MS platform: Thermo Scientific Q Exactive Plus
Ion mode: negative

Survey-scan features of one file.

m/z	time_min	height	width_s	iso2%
449.328	12.47	2.6e5	3	-
283.153	12.47	2.3e5	2	-
423.276	12.47	2.2e5	5	-
480.092	12.47	1.5e5	2	-
502.113	12.47	1.1e5	3	-
481.318	12.49	9.9e5	4	-
554.349	12.49	9.3e5	3	-
538.354	12.49	3.2e5	3	-
481.264	12.49	3.1e5	3	-
455.293	12.49	2.3e5	3	-
539.359	12.49	2.0e5	4	-
487.237	12.49	1.3e5	3	-
520.328	12.49	1.1e5	3	-
507.370	12.49	9.8e4	2	-
506.349	12.50	4.2e5	3	-
433.260	12.50	3.7e5	3	-
395.245	12.50	2.3e5	4	-
349.239	12.50	1.4e5	3	-
399.324	12.50	9.9e4	4	-
239.166	12.50	9.6e4	2	-
313.239	12.51	1.0e6	3	-
401.303	12.51	3.8e5	2	-
327.088	12.51	3.2e5	2	-
535.329	12.51	2.5e5	5	-
352.263	12.51	2.3e5	2	-
462.323	12.51	1.9e5	3	-
155.874	12.51	1.8e5	8	-
414.287	12.51	1.3e5	5	-
379.282	12.51	9.9e4	2	-
457.258	12.53	7.1e5	3	-
447.312	12.53	5.8e5	3	-
413.339	12.53	4.2e5	4	-
474.287	12.53	3.1e5	3	-
535.201	12.53	3.0e5	3	-
345.211	12.53	1.9e5	3	-
271.138	12.53	1.4e5	2	-
465.232	12.53	1.4e5	6	-
168.987	12.53	1.2e5	7	-
190.929	12.54	9.4e5	10	-
315.255	12.54	5.9e5	3	-
146.939	12.54	5.7e5	10	-
101.981	12.54	5.0e5	7	-
124.002	12.54	2.0e5	7	-
185.950	12.54	1.7e5	8	-
421.091	12.54	1.7e5	3	-
84.991	12.54	1.4e5	8	-
258.916	12.54	1.3e5	7	-
479.248	12.56	7.0e5	5	-
447.084	12.57	3.2e5	3	-
550.340	12.57	2.2e5	3	-
533.311	12.57	2.1e5	4	-
527.261	12.57	1.3e5	2	-
377.292	12.57	9.8e4	6	-
507.102	12.58	1.1e6	3	-
454.281	12.58	9.8e5	2	-
481.354	12.58	7.1e5	3	-
857.665	12.58	6.4e5	3	-
499.311	12.58	4.9e5	5	-
511.096	12.58	4.4e5	3	-
87.065	12.58	4.3e5	2	-
528.105	12.58	4.1e5	3	-
407.329	12.58	3.8e5	3	-
132.868	12.58	3.8e5	36	-
799.596	12.58	2.6e5	3	-
134.865	12.58	2.5e5	32	-
570.098	12.58	2.2e5	3	-
429.259	12.58	1.7e5	2	-
550.108	12.58	1.6e5	3	-
438.270	12.58	1.2e5	2	-
433.090	12.58	1.2e5	3	-
241.181	12.58	1.2e5	6	-
555.335	12.58	1.1e5	7	-
335.223	12.58	1.0e5	6	-
427.263	12.59	4.8e5	3	-
506.085	12.59	4.7e5	5	-
425.119	12.59	3.7e5	3	-
495.279	12.59	3.7e5	7	-
551.306	12.59	1.9e5	5	-
270.943	12.59	1.6e5	9	-
109.324	12.59	1.4e5	3	-
169.026	12.59	1.2e5	9	-
506.349	12.60	1.1e6	2	-
385.093	12.60	1.0e6	3	-
759.612	12.60	7.6e5	3	-
513.325	12.60	7.0e5	3	-
511.307	12.60	4.7e5	20	-
467.301	12.60	4.6e5	3	-
511.328	12.60	4.4e5	4	-
187.942	12.60	3.2e5	4	-
421.297	12.60	2.6e5	3	-
477.323	12.60	2.4e5	5	-
845.574	12.60	2.3e5	2	-
452.265	12.60	2.3e5	4	-
523.329	12.60	2.2e5	3	-
489.196	12.60	2.2e5	2	-
576.203	12.60	2.0e5	3	-
509.295	12.60	1.9e5	8	-
573.182	12.60	1.7e5	3	-
483.274	12.60	1.7e5	4	-
557.315	12.60	1.7e5	4	-
232.931	12.60	1.4e5	4	-
611.402	12.60	1.4e5	5	-
449.293	12.60	1.3e5	4	-
645.325	12.60	1.3e5	4	-
580.328	12.60	1.2e5	2	-
881.534	12.60	1.2e5	3	-
229.938	12.60	1.1e5	4	-
435.569	12.60	1.1e5	3	-
493.265	12.60	1.1e5	4	-
600.323	12.60	1.1e5	4	-
505.318	12.60	1.1e5	11	-
486.095	12.60	1.1e5	5	-
535.274	12.60	9.8e4	5	-
569.316	12.60	9.5e4	6	-
801.552	12.62	8.4e5	3	-
287.223	12.62	7.2e5	4	-
479.338	12.62	6.0e5	3	-
535.201	12.62	6.0e5	4	14
345.211	12.62	5.5e5	6	-
521.258	12.62	5.2e5	5	-
425.247	12.62	4.2e5	3	-
474.286	12.62	4.1e5	3	-
493.318	12.62	3.6e5	4	-
463.308	12.62	3.4e5	3	-
797.583	12.62	2.3e5	3	-
527.305	12.62	2.1e5	3	-
108.820	12.62	2.0e5	3	-
343.196	12.62	1.8e5	3	-
523.310	12.62	1.6e5	7	-
343.213	12.62	1.6e5	3	-
434.976	12.62	1.4e5	3	-
97.440	12.62	1.4e5	3	-
374.245	12.62	1.2e5	3	-
509.349	12.62	1.0e5	6	-
553.340	12.62	9.6e4	5	-
420.251	12.63	3.6e5	4	-
445.296	12.63	2.4e5	6	-
544.104	12.63	1.9e5	3	-
339.088	12.63	1.8e5	2	-
491.339	12.63	1.3e5	4	-
491.302	12.63	1.0e5	6	-
467.248	12.64	1.1e6	4	-
481.108	12.64	9.7e5	3	-
509.258	12.64	4.0e5	4	-
501.323	12.64	3.9e5	2	-
506.259	12.64	9.5e4	7	-
146.966	12.66	1.2e6	6	-
425.150	12.66	9.4e5	3	-
464.160	12.66	8.5e5	4	10
442.140	12.66	5.4e5	3	-
431.185	12.66	5.2e5	3	-
361.133	12.66	3.0e5	3	-
470.196	12.66	1.8e5	2	-
379.144	12.66	1.5e5	3	-
415.121	12.66	1.5e5	3	-
617.296	12.66	9.9e4	7	-
195.139	12.66	3.7e5	3	-
265.181	12.66	1.5e5	2	-
493.137	12.66	1.4e5	3	-
187.861	12.66	1.4e5	4	-
307.117	12.66	9.9e4	2	-
136.863	12.66	9.9e4	32	-
481.264	12.68	8.8e5	4	-
454.290	12.68	1.2e5	10	-
337.239	12.68	1.1e5	4	-
425.119	12.69	5.2e5	3	-
349.166	12.69	3.4e5	3	-
571.115	12.71	3.3e5	3	-
660.418	12.71	1.3e5	5	-
395.190	12.71	1.2e5	3	-
566.125	12.71	1.2e5	3	-
643.428	12.71	1.2e5	5	-
693.423	12.71	9.9e4	3	-
124.002	12.71	7.1e5	9	-
383.328	12.71	5.2e5	2	-
84.991	12.71	3.8e5	19	-
191.008	12.71	3.3e5	17	-
168.987	12.71	2.5e5	18	-
84.008	12.71	2.1e5	12	-
271.192	12.71	1.5e5	3	-
461.102	12.71	1.5e5	3	-
396.240	12.71	1.5e5	2	-
345.244	12.71	1.4e5	3	-
102.949	12.71	1.3e5	21	-
243.197	12.71	1.3e5	5	-
575.109	12.71	1.2e5	3	-
267.197	12.71	1.1e5	3	-
451.271	12.71	1.1e5	3	-
803.498	12.71	9.5e4	3	-
190.929	12.73	1.1e6	21	-
498.214	12.73	8.5e5	3	6
365.197	12.73	8.4e5	3	-
534.344	12.73	8.3e5	3	-
146.939	12.73	6.6e5	21	-
449.174	12.73	6.1e5	3	32
345.211	12.73	4.3e5	3	-
387.179	12.73	3.0e5	3	-
787.421	12.73	2.6e5	4	11
485.103	12.73	2.5e5	3	-
476.193	12.73	2.3e5	3	-
